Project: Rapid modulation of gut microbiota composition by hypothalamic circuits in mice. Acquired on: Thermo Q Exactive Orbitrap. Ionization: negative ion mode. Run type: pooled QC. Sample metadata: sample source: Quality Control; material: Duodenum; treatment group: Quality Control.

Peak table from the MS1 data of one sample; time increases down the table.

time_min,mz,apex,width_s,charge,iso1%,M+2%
2.65,146.029,3.6e4,16,-,-,-
2.71,135.033,1.8e5,62,-,-,-
2.71,137.037,1.6e5,20,-,-,-
2.71,188.057,1.2e5,16,-,-,-
2.71,431.192,1.1e5,26,-,-,-
2.71,471.242,1.1e5,13,-,-,-
2.71,244.029,1.0e5,13,-,-,-
2.71,140.011,7.1e4,92,-,-,-
2.76,179.003,3.1e5,26,-,-,-
2.76,419.229,2.6e5,13,-,-,-
2.76,293.078,2.4e5,13,-,-,-
2.76,414.200,2.2e5,10,-,-,-
2.76,257.078,2.2e5,10,-,-,-
2.76,308.099,2.1e5,13,-,-,-
2.76,138.057,2.0e5,17,-,-,-
2.76,191.032,1.7e5,13,-,-,-
2.76,314.172,5.9e4,13,-,-,-
2.82,190.073,6.2e5,13,-,-,-
2.82,134.050,6.1e5,17,-,-,-
2.82,261.007,4.4e5,17,-,-,-
2.82,164.013,3.8e5,17,-,-,-
2.82,175.026,3.7e5,13,-,-,-
2.82,699.499,1.7e5,20,-,-,-
2.82,507.223,1.6e5,13,-,-,-
2.82,160.843,1.4e5,33,-,-,-
2.82,287.008,1.3e5,16,-,-,-
2.82,166.010,1.2e5,17,-,-,-
2.82,128.042,1.2e5,13,-,-,-
2.82,174.042,1.0e5,13,-,-,-
2.82,128.040,7.2e4,29,-,-,-
2.82,487.237,7.1e4,16,-,-,-
2.87,328.188,6.4e5,13,1,17,-
2.87,215.104,5.5e5,13,-,-,-
2.87,321.095,3.6e5,20,-,-,-
2.87,443.192,2.0e5,16,-,-,-
2.87,162.840,1.8e5,26,-,-,-
2.87,336.149,1.5e5,16,-,-,-
2.87,401.182,1.4e5,23,-,-,-
2.87,335.023,7.8e4,13,-,-,-
2.87,276.054,7.5e4,13,-,-,-
2.87,164.837,5.7e4,16,-,-,-
2.87,187.099,4.4e4,30,-,-,-
2.87,243.968,3.8e4,20,-,-,-
2.93,509.275,1.3e5,26,-,-,-
2.93,183.005,1.2e5,39,-,-,-
2.93,210.057,1.2e5,13,-,-,-
2.93,136.053,4.1e4,29,-,-,-
2.93,390.123,3.9e4,20,-,-,-
2.93,228.901,3.2e4,46,-,-,-
2.93,255.233,2.9e4,20,-,-,-
2.98,165.024,5.8e5,20,1,10,-
2.98,278.107,3.5e5,20,1,12,-
2.98,133.993,2.0e5,16,-,-,-
2.98,91.027,1.7e5,72,-,-,-
2.98,267.075,1.6e5,13,-,-,-
2.98,197.991,1.4e5,16,-,-,-
2.98,71.014,1.3e5,32,-,-,-
2.98,429.177,1.2e5,26,-,-,-
2.98,273.109,9.0e4,13,-,-,-
2.98,222.027,6.2e4,42,-,-,-
2.98,152.000,3.9e4,33,-,-,-
3.04,162.057,5.3e5,13,-,-,-
3.04,193.036,2.4e5,13,-,-,-
3.04,126.901,2.1e5,13,-,-,-
3.04,303.003,1.9e5,13,-,-,-
3.04,111.976,1.8e5,16,-,-,-
3.04,79.958,1.6e5,13,-,-,-
3.04,441.177,7.0e4,16,-,-,-
3.04,229.014,5.7e4,29,-,-,-
3.04,479.192,5.0e4,23,-,-,-
3.04,327.233,3.1e4,26,-,-,-
3.09,316.739,3.4e5,13,-,-,-
3.09,318.932,2.8e5,13,-,-,-
3.09,624.254,1.7e5,13,-,-,-
3.09,226.802,1.1e5,13,-,-,-
3.09,485.221,6.4e4,16,-,-,-
3.09,325.239,4.9e4,49,-,-,-
3.09,115.922,4.6e4,62,-,-,-
3.09,135.021,4.1e4,29,-,-,-
3.14,394.297,4.9e5,10,-,-,-
3.14,229.006,1.9e5,52,-,-,-
3.14,224.804,1.8e5,19,-,-,-
3.14,221.013,8.6e4,32,-,-,-
3.14,91.015,3.6e4,29,-,-,-
3.20,182.981,3.2e5,130,-,-,-
3.25,246.992,5.0e5,13,-,-,-
3.25,223.065,4.9e5,13,-,-,-
3.25,512.320,2.7e5,19,-,-,-
3.25,261.007,2.6e5,16,-,-,-
3.25,305.081,1.1e5,16,-,-,-
3.25,373.173,8.4e4,16,-,-,-
3.25,719.467,5.7e4,29,-,-,-
3.25,188.011,3.9e4,49,-,-,-
3.25,721.481,3.5e4,23,-,-,-
3.30,320.117,7.5e5,13,-,-,-
3.30,128.070,5.5e5,16,-,-,-
3.30,527.267,4.6e5,13,-,-,-
3.30,378.159,3.7e5,13,-,-,-
3.30,364.180,3.5e5,10,-,-,-
3.30,124.576,3.5e5,13,-,-,-
